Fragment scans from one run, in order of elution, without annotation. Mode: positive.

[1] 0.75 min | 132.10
102.9556:31 90.9417:52 90.9029:999 89.9429:41 73.9372:43 72.9354:128 71.9292:48 55.9345:117

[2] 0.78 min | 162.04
147.0673:32 144.0682:96 144.0453:128 143.9657:64 126.9675:90 116.0695:510 99.9710:160 98.9610:348 73.0294:999 70.0664:190 58.9408:226 57.9385:41 56.9436:101 55.9344:110

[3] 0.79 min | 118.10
98.9620:107 89.9401:272 76.9342:32 72.9364:851 71.9288:351 59.0723:300 58.9445:92 58.0650:999 55.9341:294

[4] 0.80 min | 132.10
113.9672:44 113.9589:68 90.9028:999 89.9386:101 73.9350:76 72.9355:173 71.9285:49 55.9339:135

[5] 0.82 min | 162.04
144.0605:124 126.9706:139 120.9530:91 116.0713:303 98.9610:164 89.0373:78 84.9503:57 82.0134:168 73.0280:999 70.0620:190 69.9816:129 58.9439:63 57.9352:63

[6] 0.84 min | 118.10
99.9773:69 89.9393:308 72.9373:999 71.9296:347 59.0742:204 58.9534:277 58.0647:834 57.9345:48 56.9399:70 55.9346:260

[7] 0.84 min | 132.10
113.9581:48 90.9374:78 90.9028:999 73.9368:116 72.9337:192 71.9284:57 55.9330:136

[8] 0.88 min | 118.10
99.9800:32 89.9392:241 72.9370:925 71.9297:377 59.0734:204 58.9534:245 58.0653:999 57.9343:40 55.9341:384

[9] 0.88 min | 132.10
113.9611:294 108.9628:95 90.9366:163 90.9028:999 89.9380:270 85.9460:63 73.9356:412 72.9354:702 71.9292:245 68.0021:56 61.9300:36 56.9339:87 55.9431:51 55.9351:136

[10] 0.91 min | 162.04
116.0681:591 102.9315:33 99.9680:131 98.9579:98 85.0827:318 82.0135:89 73.0285:999 70.0644:247 69.9818:192 58.9449:76 57.9375:187 55.9352:98

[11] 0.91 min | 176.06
176.1210:999

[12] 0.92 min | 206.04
90.9770:999

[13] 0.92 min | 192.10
192.0787:999

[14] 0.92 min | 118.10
89.9374:258 72.9382:611 71.9290:330 59.0706:583 58.0653:999 55.9352:218

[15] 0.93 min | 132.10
72.9339:999 56.0535:584

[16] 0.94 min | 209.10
209.1206:500 209.0420:999

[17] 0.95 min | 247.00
247.0879:999 247.0602:285 247.0466:809 246.9322:190

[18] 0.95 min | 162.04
116.0726:999 85.0824:606 73.0300:502

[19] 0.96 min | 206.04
90.9762:999

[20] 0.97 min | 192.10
192.0778:999

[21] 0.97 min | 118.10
71.9273:91 70.0683:269 58.0622:999

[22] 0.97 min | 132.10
84.0846:999 56.0463:816

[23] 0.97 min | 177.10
177.0604:999

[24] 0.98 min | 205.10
90.9763:999

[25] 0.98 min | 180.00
180.0624:999

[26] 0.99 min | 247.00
186.9178:999

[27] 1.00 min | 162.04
85.0824:603 84.0779:999

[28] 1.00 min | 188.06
120.0016:999

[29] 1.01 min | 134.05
71.0707:999

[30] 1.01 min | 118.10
58.9542:999 58.0661:743

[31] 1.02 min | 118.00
58.9520:999

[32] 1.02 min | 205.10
146.0841:999

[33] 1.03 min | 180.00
162.0614:999

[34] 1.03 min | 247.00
247.1776:44 247.1299:87 247.1036:999 247.0749:175 247.0413:831 247.0079:87 246.8659:87

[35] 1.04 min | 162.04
103.0393:471 85.0840:855 84.0814:999 60.0794:359

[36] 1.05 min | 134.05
134.0165:999

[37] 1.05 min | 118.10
59.0728:298 58.0651:999

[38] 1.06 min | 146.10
72.0790:999

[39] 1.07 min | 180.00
180.0712:111 180.0020:999

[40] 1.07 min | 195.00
120.0941:999 119.0924:355 58.0621:248

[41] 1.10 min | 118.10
59.0732:332 58.0653:999

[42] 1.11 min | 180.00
180.0643:999

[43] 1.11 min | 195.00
195.0011:64 153.8654:45 120.0902:999 119.0887:325 118.0853:568 81.0311:49 59.0716:173 58.0642:184

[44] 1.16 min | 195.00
168.0369:180 163.0814:709 120.0917:836 119.0961:151 81.0374:999 58.0691:106

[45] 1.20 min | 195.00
195.0016:102 168.0791:349 150.0538:67 149.0799:704 124.0856:813 122.0690:471 109.0627:348 107.0604:170 105.0437:37 95.0585:999 83.0682:50 83.0556:83 82.0510:343 81.0455:225 81.0317:66 68.0519:98

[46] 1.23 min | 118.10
72.0806:445 70.0639:83 59.0722:247 58.0641:999 56.0484:41 55.0540:32

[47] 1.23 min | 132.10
132.1023:139 114.0637:67 90.9027:999 90.0538:929 87.0567:108 72.0532:58 69.0413:32 68.0487:32 58.0629:90 55.9341:94

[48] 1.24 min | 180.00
180.1011:999 179.9922:333

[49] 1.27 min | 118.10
72.0818:127 59.0734:225 58.0652:999

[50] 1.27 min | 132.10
132.1028:99 114.0691:46 90.9027:999 90.0537:632 87.0791:44 87.0537:83 72.9377:103 68.0470:46 58.0639:36 55.9341:98

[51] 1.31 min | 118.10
100.1137:50 72.9349:46 72.0797:66 59.0723:245 58.0646:999

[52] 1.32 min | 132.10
114.0649:95 90.9026:999 90.0543:554 87.0842:52 87.0543:31 86.0609:96 73.9360:36 72.9360:153 68.0474:66 58.0675:80 55.9336:102

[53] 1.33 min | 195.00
163.0805:999 62.9812:207

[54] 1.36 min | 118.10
89.9365:31 72.9368:200 72.0797:99 71.9291:52 59.0729:307 58.0647:999 55.9344:58

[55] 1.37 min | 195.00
195.1139:999 195.0941:999 195.0794:500 194.9345:999

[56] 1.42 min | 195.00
150.9594:264 150.9482:528 149.0870:262 135.0404:999 72.9389:551 56.9664:487 56.9417:405

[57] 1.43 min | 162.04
116.0724:87 115.9554:42 103.0395:999 102.0902:371 102.0588:90 102.0510:70 98.0584:59 85.0298:424 84.0432:74 74.0588:136 73.0273:305 61.0102:31 60.0807:679 59.0732:76 58.0656:287 57.0343:89 56.0487:140

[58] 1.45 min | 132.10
90.0555:999 86.0601:104 68.0480:46

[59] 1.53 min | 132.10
113.9659:77 110.9728:53 90.9410:43 90.9032:999 90.0543:308 72.9374:256 56.9633:38 55.9329:116

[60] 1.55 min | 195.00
158.0583:147 153.9110:290 136.0468:545 131.0651:535 130.0695:999 121.0746:129 86.9539:109 68.0486:96 51.0213:250

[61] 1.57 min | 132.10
110.9732:31 90.9028:999 90.0542:353 86.0587:37 72.9389:140 66.9849:57 62.9285:51 56.9660:56 55.9339:158

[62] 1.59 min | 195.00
165.0652:259 163.0727:322 150.9667:62 150.0697:62 150.0596:402 136.0456:718 135.0465:176 131.0752:462 108.0551:79 95.0577:98 86.0596:999 77.0360:44 72.9360:215 58.0659:115

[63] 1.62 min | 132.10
113.9585:33 90.9030:999 90.0559:131 89.9371:66 72.9377:169 55.9329:107

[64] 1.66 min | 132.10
90.9442:82 90.9012:999 90.0554:350 89.9421:98 86.0887:48 86.0479:237 85.0435:144 84.0437:336 72.9363:482 71.9275:44 56.0502:91 55.9353:85

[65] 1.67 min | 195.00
153.9094:340 150.0533:336 148.9564:84 136.0475:999 135.0448:398 121.0584:377 104.9969:70 86.0623:579 78.0452:61 77.0440:60 77.0372:180 55.9341:256

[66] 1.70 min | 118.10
91.0522:113 89.9376:49 72.9352:121 72.0797:132 59.0713:222 58.0648:999 57.0579:38 55.0527:120

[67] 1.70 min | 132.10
113.9660:47 90.9374:98 90.9030:999 90.0597:70 90.0525:182 89.9420:83 86.0687:54 86.0470:171 73.9395:134 72.9375:163 72.9286:44 72.0553:37 71.9301:50 56.0483:79 55.9336:123

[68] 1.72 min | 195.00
176.9341:999 153.9103:233 135.0415:218 128.0299:850 55.9332:421

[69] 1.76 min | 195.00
163.0742:999 136.0500:913 108.0499:813 107.0464:202 55.9348:146

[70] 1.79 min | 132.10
113.9555:86 90.9026:999 90.0527:519 86.0472:37 84.0452:74 72.9364:318 72.0450:87 71.9306:102 62.9281:72 57.0543:30 56.0528:45 55.9342:83

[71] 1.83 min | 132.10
90.9027:999 90.0563:112 90.0493:40 89.9401:40 86.0498:39 84.0516:38 73.9378:108 72.9352:275 72.0426:35 71.9296:35 62.9377:33 55.9352:211

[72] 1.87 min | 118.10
89.9407:40 72.9374:125 72.0802:101 71.9279:53 59.0725:274 58.0650:999 55.9351:32 55.0551:80

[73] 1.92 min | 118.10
86.0952:66 72.9367:41 72.0800:33 59.0736:214 58.0646:999 55.0531:62

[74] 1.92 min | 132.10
113.9636:169 90.9043:999 90.0541:497 72.9398:568 72.9320:169 71.9305:337 55.9326:119

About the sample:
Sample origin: Mus musculus
Instrument: ABI Sciex 5600 TripleTOF
Run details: material: serum; genotype: Ahr heterozygous (Ahr+/-); treatment: none (chow diet); chromatography: Reversed phase; ACQUITY UPLC BEH C18 (100 x 2.1mm,1.7um)
Dataset: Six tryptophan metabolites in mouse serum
